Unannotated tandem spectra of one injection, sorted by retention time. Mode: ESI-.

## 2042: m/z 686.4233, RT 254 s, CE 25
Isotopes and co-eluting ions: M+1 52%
99.925 11
116.927 19
191.137 8
301.232 19
355.157 100
431.192 70
632.120 11

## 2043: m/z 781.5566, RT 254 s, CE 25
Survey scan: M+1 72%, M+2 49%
85.068 12
283.264 100
284.266 24
301.231 16
723.590 16
781.552 93

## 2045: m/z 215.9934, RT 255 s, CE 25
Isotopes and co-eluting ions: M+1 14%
125.872 3
144.008 2
157.862 3
215.993 100

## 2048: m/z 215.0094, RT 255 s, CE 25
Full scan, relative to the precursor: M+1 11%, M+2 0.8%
214.960 1
215.009 100
215.048 1
215.058 1
215.127 1

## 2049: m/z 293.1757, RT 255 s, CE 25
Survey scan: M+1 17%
146.938 2
193.159 8
220.146 18
221.154 71
236.105 100
249.187 5
293.178 75

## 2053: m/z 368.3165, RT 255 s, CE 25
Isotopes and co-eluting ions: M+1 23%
102.055 23
130.087 17
164.925 3
187.941 4
227.809 7
231.931 8
259.074 3
301.228 4
368.318 100

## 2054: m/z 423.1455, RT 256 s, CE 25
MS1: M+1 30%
106.986 4
116.928 11
118.932 4
229.075 6
282.285 5
301.220 6
336.308 5
346.176 5
355.158 100
355.204 7

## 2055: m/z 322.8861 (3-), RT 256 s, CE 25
89.378 9
106.927 27
126.215 11
146.961 11
174.955 100
186.928 25
230.360 13
232.890 11
254.917 15
255.233 31

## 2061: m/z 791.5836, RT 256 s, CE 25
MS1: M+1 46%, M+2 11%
283.264 100
284.268 4
723.596 28
791.584 8

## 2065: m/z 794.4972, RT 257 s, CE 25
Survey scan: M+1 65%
230.288 33
255.232 84
283.264 63
284.269 100
285.271 28
301.223 26
303.232 35
359.223 38
726.610 43
794.490 56

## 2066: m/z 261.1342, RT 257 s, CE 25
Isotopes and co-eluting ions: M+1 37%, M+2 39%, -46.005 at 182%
90.932 70
125.096 44
146.922 60
187.096 100
217.086 13
261.135 41

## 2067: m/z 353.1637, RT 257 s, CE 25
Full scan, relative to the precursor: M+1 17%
89.023 5
97.930 6
113.925 6
114.933 22
168.031 2
255.234 2
281.248 10
309.174 2
341.161 2
353.162 100

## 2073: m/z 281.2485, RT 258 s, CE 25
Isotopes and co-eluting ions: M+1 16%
243.062 1
281.248 100

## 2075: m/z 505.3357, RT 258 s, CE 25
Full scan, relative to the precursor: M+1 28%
190.238 1
227.152 2
280.236 1
288.764 1
301.202 1
301.236 1
340.064 1
459.327 2
505.336 100

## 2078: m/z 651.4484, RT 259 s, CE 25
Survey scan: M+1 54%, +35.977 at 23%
110.936 23
218.256 24
228.269 47
255.232 75
277.122 100
301.224 44
359.347 23
365.071 22
403.792 29
408.004 24

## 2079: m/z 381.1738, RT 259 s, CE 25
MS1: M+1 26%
99.925 7
100.933 1
115.920 5
116.928 21
117.935 1
337.185 2
351.162 1
369.173 4
377.143 1
381.174 100

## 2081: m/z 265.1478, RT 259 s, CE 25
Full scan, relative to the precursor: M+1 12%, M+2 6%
96.959 6
265.148 100

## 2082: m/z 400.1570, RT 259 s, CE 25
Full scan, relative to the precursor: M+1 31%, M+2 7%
99.925 84
100.932 9
115.920 77
116.928 22
118.899 56
134.893 7
135.901 16
144.922 31
355.158 100
364.171 99

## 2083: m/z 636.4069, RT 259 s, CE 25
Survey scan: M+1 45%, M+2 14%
99.925 4
115.920 4
116.927 14
301.206 2
301.240 2
355.158 100
355.210 2
381.174 91

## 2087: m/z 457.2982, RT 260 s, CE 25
99.925 8
100.933 6
115.920 97
116.928 10
172.954 26
174.956 21
283.263 19
301.210 5
304.914 7
425.139 100

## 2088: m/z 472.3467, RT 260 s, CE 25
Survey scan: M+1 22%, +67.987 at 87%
103.919 2
130.140 1
144.888 1
174.954 1
227.937 2
351.345 1
383.188 3
427.178 3
472.347 100

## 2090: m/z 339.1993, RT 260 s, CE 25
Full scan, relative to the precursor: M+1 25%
75.008 4
90.932 3
101.023 11
102.948 6
111.903 2
146.938 14
158.927 4
281.249 4
301.226 3
339.200 100

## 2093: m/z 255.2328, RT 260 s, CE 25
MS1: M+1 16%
186.928 2
255.233 100

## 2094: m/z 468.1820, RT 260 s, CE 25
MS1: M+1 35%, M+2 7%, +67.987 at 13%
99.925 45
115.920 64
116.927 35
144.922 34
175.941 36
384.197 28
412.192 100
424.192 68
455.174 75
468.184 49

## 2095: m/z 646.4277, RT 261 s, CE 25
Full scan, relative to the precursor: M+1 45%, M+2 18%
99.925 9
281.248 10
301.238 2
364.171 61
382.182 2
397.170 3
646.426 100

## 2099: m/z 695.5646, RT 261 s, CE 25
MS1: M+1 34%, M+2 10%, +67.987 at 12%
174.956 6
226.750 8
255.233 94
281.249 8
283.264 100
284.270 5
301.205 6
301.236 6
649.632 6
695.565 79

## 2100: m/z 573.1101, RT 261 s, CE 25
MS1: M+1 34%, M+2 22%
81.086 29
227.774 69
301.233 37
505.335 100
516.125 34

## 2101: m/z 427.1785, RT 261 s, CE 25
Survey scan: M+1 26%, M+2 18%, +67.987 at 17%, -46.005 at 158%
99.925 56
100.925 30
115.920 42
116.920 25
116.928 12
144.923 21
145.923 9
162.892 10
382.176 100
395.124 20

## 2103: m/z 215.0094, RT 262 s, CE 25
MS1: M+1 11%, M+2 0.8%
214.970 1
215.009 100
215.059 1
215.127 1

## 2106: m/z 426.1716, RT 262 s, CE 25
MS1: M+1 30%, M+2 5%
99.925 87
100.933 7
115.920 74
116.928 12
141.935 3
144.923 29
164.071 4
338.203 4
381.174 100
382.192 4

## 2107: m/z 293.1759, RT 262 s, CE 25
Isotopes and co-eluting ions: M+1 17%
96.959 3
193.159 7
220.146 18
221.154 67
221.179 2
236.105 94
249.185 4
293.178 100

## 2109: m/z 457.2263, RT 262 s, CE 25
99.925 5
100.933 6
115.920 100
116.928 6
172.954 14
174.955 5
283.262 3
409.204 3
425.139 25
457.226 15

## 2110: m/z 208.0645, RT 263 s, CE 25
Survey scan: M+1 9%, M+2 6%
79.956 1
87.924 1
103.919 1
163.985 2
164.107 1
208.064 100

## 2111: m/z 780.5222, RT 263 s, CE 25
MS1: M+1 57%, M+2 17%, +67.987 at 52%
99.925 13
157.966 6
283.264 29
386.211 4
424.229 4
440.223 6
442.239 4
496.251 4
707.492 14
780.522 100

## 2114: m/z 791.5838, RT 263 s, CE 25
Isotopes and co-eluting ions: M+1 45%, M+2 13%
283.264 100
284.268 5
723.596 81
791.586 3

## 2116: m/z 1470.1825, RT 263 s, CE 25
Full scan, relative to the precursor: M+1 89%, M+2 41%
283.264 100
284.267 8
722.601 7
723.597 66
724.598 7

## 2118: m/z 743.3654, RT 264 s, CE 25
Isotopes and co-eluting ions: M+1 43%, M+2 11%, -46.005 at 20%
159.084 100
226.873 6
283.264 4
301.213 4

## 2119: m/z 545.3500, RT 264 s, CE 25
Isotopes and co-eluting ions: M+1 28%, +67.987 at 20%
113.023 16
117.035 6
152.995 9
157.031 6
201.057 7
283.264 31
425.310 21
455.317 18
485.331 23
545.351 100

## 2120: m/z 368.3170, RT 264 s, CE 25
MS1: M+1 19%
102.055 22
130.086 19
175.957 3
187.943 3
301.206 6
301.238 4
324.300 3
368.319 100

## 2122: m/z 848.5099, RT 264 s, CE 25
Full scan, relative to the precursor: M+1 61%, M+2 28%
99.925 6
283.265 12
301.222 4
386.215 3
424.232 3
707.490 7
780.522 100
848.502 4

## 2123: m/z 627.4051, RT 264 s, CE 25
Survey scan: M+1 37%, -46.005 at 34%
165.098 8
174.955 17
217.119 11
274.946 9
277.122 100
321.280 29
380.299 12

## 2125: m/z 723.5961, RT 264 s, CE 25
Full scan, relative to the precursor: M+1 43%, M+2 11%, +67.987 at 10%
283.264 100
284.268 4
723.596 45

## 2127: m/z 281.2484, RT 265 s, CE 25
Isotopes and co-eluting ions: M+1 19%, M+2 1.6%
281.176 1
281.248 100
281.307 1
281.321 1

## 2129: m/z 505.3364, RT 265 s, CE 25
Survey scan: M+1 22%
109.049 1
228.014 2
301.208 1
459.326 2
505.336 100

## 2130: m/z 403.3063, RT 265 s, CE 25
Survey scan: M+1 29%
112.985 32
154.932 71
198.922 100
359.229 18
365.177 22
403.306 72

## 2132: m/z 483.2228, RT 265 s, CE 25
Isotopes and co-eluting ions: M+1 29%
115.920 4
121.142 2
153.120 2
163.843 2
301.216 7
410.055 2
471.498 2
483.223 100

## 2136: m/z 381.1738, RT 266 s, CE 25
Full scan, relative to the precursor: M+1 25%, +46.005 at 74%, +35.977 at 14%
99.925 7
104.136 2
115.919 4
116.927 15
230.203 3
301.189 3
301.226 3
337.182 3
351.160 3
381.174 100

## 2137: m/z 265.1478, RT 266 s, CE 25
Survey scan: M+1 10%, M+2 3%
96.959 6
265.148 100

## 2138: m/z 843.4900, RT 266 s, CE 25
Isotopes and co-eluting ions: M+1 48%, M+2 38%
274.945 10
283.264 43
301.230 9
304.007 8
322.018 21
323.018 9
503.192 6
559.218 34
769.455 11
843.490 100

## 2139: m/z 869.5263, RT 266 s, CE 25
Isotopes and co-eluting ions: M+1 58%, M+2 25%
209.057 47
227.141 96
227.162 76
242.134 46
283.262 62
301.218 100
341.204 48
723.591 48

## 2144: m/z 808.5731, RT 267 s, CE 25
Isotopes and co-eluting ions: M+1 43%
186.228 6
226.777 19
283.232 9
283.264 100
284.267 16
301.216 10
621.273 7
723.595 60
724.595 18
808.578 52

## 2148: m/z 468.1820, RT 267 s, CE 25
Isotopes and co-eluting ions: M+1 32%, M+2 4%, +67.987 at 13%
99.925 50
115.920 62
116.928 31
144.923 33
175.941 42
384.199 22
412.192 100
424.193 69
455.174 71
468.183 49

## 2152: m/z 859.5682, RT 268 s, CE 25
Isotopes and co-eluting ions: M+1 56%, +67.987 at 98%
112.984 26
191.118 5
283.264 81
286.894 5
301.216 8
466.236 5
677.611 5
723.597 100
791.585 15
799.678 6

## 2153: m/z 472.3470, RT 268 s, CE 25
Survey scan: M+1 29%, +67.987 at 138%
301.214 7
383.194 4
458.958 3
472.347 100

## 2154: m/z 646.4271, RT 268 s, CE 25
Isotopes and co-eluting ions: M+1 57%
99.925 14
142.153 4
281.248 11
301.219 20
329.872 5
364.171 62
601.818 5
646.427 100

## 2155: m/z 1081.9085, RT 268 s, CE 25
283.264 100
284.269 41
301.223 22
603.499 7
692.325 7
723.597 34
724.598 59
879.863 7

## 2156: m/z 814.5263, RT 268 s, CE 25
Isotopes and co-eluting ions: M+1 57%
82.978 14
87.931 17
99.925 36
100.136 15
115.920 100
348.009 15
440.223 52
457.226 66
643.669 17

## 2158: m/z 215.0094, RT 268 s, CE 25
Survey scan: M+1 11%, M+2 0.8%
214.960 1
215.009 100
215.048 1
215.059 1
215.072 1
215.128 1

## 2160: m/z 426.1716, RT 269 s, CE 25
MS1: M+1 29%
99.925 100
100.933 6
115.920 59
116.928 12
141.936 8
144.922 21
296.129 3
301.218 4
381.174 75
382.192 6

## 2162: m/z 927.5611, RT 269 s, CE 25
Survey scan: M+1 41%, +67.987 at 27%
107.006 5
112.985 36
144.908 6
283.264 73
301.237 13
323.257 6
554.026 5
672.263 5
723.597 100
791.586 13

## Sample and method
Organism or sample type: Mus musculus
Instrument: Thermo Q Exactive Plus Orbitrap
Preparation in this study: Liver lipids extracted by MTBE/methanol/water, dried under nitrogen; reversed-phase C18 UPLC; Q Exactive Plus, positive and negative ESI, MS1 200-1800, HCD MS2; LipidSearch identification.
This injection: genotype: wild type; method: negative mode, reversed phase C18; material: liver; treatment: 24 h fasting then N-acetylcysteine; time: 3 h NAC
Study: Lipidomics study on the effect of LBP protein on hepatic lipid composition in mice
